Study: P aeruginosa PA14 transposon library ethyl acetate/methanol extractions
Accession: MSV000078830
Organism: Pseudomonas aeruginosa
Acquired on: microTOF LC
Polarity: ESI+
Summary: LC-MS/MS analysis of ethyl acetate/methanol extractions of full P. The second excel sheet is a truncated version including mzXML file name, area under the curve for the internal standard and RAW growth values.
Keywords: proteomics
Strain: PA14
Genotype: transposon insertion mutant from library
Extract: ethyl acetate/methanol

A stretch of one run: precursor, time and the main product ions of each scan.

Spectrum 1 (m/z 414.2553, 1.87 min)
strong (>30%): 147.080 213.123 244.132
medium (5-30%): 130.051 143.118 214.133 223.147 227.106 245.136
weak (<5%): 70.066 86.098 116.075 185.166 194.137 226.128 267.164 316.159 376.872

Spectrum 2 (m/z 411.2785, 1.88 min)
strong (>30%): 213.125 244.128
medium (5-30%): 86.098 116.073 130.052 143.117 147.079 171.153 214.133 227.104 299.208
weak (<5%): 173.072 207.117 226.138 228.097 245.109 303.304 310.148

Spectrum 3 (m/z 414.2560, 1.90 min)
strong (>30%): 147.077 244.131
medium (5-30%): 70.066 130.053 143.118 213.127 227.103 245.133
weak (<5%): 86.098 115.082 116.075 148.082 171.145 198.124 214.128 226.122 228.103 254.127

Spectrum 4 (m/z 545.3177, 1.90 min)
strong (>30%): 119.082 215.140 230.113
medium (5-30%): 147.085 153.107 171.113 212.103 213.085 216.147 231.130 244.137 252.094 270.100 283.106 298.176 316.188 331.163 332.159

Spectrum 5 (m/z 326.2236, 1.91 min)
strong (>30%): 213.124
medium (5-30%): 70.065 86.098 88.031 109.077 116.074 172.034 183.152 190.032 193.099 195.085 211.141 214.128 219.129 229.154 238.130 296.165 314.213

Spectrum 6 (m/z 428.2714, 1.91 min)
strong (>30%): 244.130
medium (5-30%): 70.068 86.097 130.051 147.076 157.134 175.124 183.147 214.110 217.117 218.126 227.107 229.157 245.130 277.132 298.143 314.175 315.175

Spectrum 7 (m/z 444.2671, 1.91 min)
strong (>30%): 230.117 244.132
medium (5-30%): 86.098 147.076 169.136 170.133 173.133 185.099 185.167 197.132 213.092 227.103 228.097 231.103 245.131 251.149 261.114 326.164

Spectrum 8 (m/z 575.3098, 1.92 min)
strong (>30%): 217.134 226.125 245.126 331.164 428.216
medium (5-30%): 84.076 120.081 195.117 215.139 216.104 218.137 246.131 268.103 314.134 323.173 342.179 429.215 437.219

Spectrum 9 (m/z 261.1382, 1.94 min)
strong (>30%): 98.060 107.050 136.078
medium (5-30%): 70.068 108.051 112.026 114.059 119.048 122.056 144.080 153.072 154.074 155.082 170.067 175.074 188.106 189.106 233.131

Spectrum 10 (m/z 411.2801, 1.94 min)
strong (>30%): 213.125
medium (5-30%): 70.067 116.072 147.077 171.151 214.129 244.131
weak (<5%): 136.077 143.122 144.126 172.154 181.130 199.143 217.125 221.105 227.101 229.148 342.177

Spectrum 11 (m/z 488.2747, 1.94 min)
strong (>30%): 217.136 229.155 244.131 341.184
medium (5-30%): 86.098 120.082 129.069 147.077 171.078 181.098 182.045 183.153 195.106 240.126 245.128 246.054 258.109 342.183

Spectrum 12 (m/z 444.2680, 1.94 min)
strong (>30%): 147.079 231.096 244.128
medium (5-30%): 70.066 86.101 128.108 157.091 173.129 185.164 197.159 199.107 201.105 227.103 230.117 245.120 279.141
weak (<5%): 94.026 316.125

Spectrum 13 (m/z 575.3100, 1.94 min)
strong (>30%): 120.084 216.099 217.135 226.120 244.129 245.131 331.165 428.219 429.218
medium (5-30%): 70.067 115.089 140.076 187.107 198.124 314.155 330.172 350.130 430.211

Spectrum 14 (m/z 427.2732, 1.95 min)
strong (>30%): 217.121 314.171
medium (5-30%): 93.046 104.051 116.075 183.150 199.115 203.110 211.142 214.120 215.137 218.130 227.097 229.171 244.133 261.125 286.095 323.168

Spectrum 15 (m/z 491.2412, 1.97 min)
strong (>30%): 182.046 229.157 244.129 341.186
medium (5-30%): 101.024 121.086 147.090 148.062 171.080 183.153 217.137 218.137 227.105 245.130 246.043 246.127 263.073 427.217

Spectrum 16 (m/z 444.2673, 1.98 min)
strong (>30%): 147.076 173.128 244.130
medium (5-30%): 86.098 128.107 130.050 155.077 175.129 201.120 213.105 216.142 217.086 227.109 230.114 231.103 245.120 356.901 361.055

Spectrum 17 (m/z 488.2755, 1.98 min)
strong (>30%): 182.046 217.136 229.155 244.131 245.126 341.183
medium (5-30%): 70.067 120.083 129.067 171.076 183.149 195.109 227.111 240.095 259.112 342.189 410.207 427.242

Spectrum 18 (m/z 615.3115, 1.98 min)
strong (>30%): 247.115
medium (5-30%): 129.104 150.060 209.092 222.125 240.136 248.111 351.167 369.174
weak (<5%): 84.081 223.113 229.150 241.079 249.116 286.143 323.167 333.152 370.177

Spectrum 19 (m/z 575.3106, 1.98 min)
strong (>30%): 120.084 217.136 245.125 331.165 428.216
medium (5-30%): 98.067 198.124 213.126 215.140 216.097 218.139 226.125 227.121 279.130 313.151 314.140 410.205 429.220

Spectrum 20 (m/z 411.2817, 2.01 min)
strong (>30%): 213.126
medium (5-30%): 70.066 116.072 171.148 214.128
weak (<5%): 72.080 117.080 168.086 172.154 199.143 215.130 235.110 358.033

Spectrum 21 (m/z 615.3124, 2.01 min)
strong (>30%): 247.113
medium (5-30%): 129.104 150.059 181.098 209.093 222.124 240.132 248.115 351.166 369.180 386.165
weak (<5%): 227.097 229.156 258.108 286.142 341.179 358.148 466.231

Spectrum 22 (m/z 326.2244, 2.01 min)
strong (>30%): 183.149 213.124
medium (5-30%): 70.067 86.098 100.078 116.072 146.021 165.067 167.153 169.095 172.040 190.035 197.141 210.109 211.089 214.128 215.141 229.152

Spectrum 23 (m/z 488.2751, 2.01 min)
strong (>30%): 147.079 217.135 229.155 244.131 245.131 341.186
medium (5-30%): 120.081 181.061 197.141 198.120 202.121 227.107 243.141 246.132 280.142 292.105 302.140 373.169

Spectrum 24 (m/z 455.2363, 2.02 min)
strong (>30%): 215.141
medium (5-30%): 94.026 102.058 167.102 169.137 181.098 186.113 195.075 213.086 214.097 216.139 225.127 238.090 241.083 244.199 245.121 276.167 369.178

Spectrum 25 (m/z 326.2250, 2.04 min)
strong (>30%): 213.124
medium (5-30%): 70.068 86.097 116.072 183.149 185.169 211.145 214.131 229.152
weak (<5%): 98.060 100.027 110.068 146.027 173.055 184.144 190.034 215.142 222.082

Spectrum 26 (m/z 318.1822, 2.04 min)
strong (>30%): 227.118 300.168
medium (5-30%): 70.066 120.079 125.070 130.086 136.076 147.114 153.104 160.077 171.115 173.126 181.095 183.030 226.156 228.126 244.172 301.170

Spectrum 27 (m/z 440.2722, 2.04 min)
strong (>30%): 183.151 211.145 212.106 229.154 230.120 327.167
medium (5-30%): 70.066 167.081 171.082 184.111 196.064 197.126 213.105 214.104 308.163 309.161 310.137 328.169

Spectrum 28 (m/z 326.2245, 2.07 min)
strong (>30%): 70.067 213.125
medium (5-30%): 69.994 86.096 116.073 126.057 183.148 185.167 190.040 197.123 208.109 214.133 215.138 229.158
weak (<5%): 167.153 184.153 200.114 217.114

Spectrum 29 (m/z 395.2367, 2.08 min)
strong (>30%): 110.071 155.093 217.119 266.128
medium (5-30%): 70.067 86.098 147.079 183.141 195.111 199.115 235.116 248.117 249.097 267.131 300.134 314.167 328.145 345.162

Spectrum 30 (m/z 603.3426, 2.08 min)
strong (>30%): 244.131
medium (5-30%): 147.078 169.136 197.128 227.104 233.132 245.125 261.125 360.193 407.191 457.247 504.251
weak (<5%): 136.075 171.115 198.127 342.190 391.148 461.242
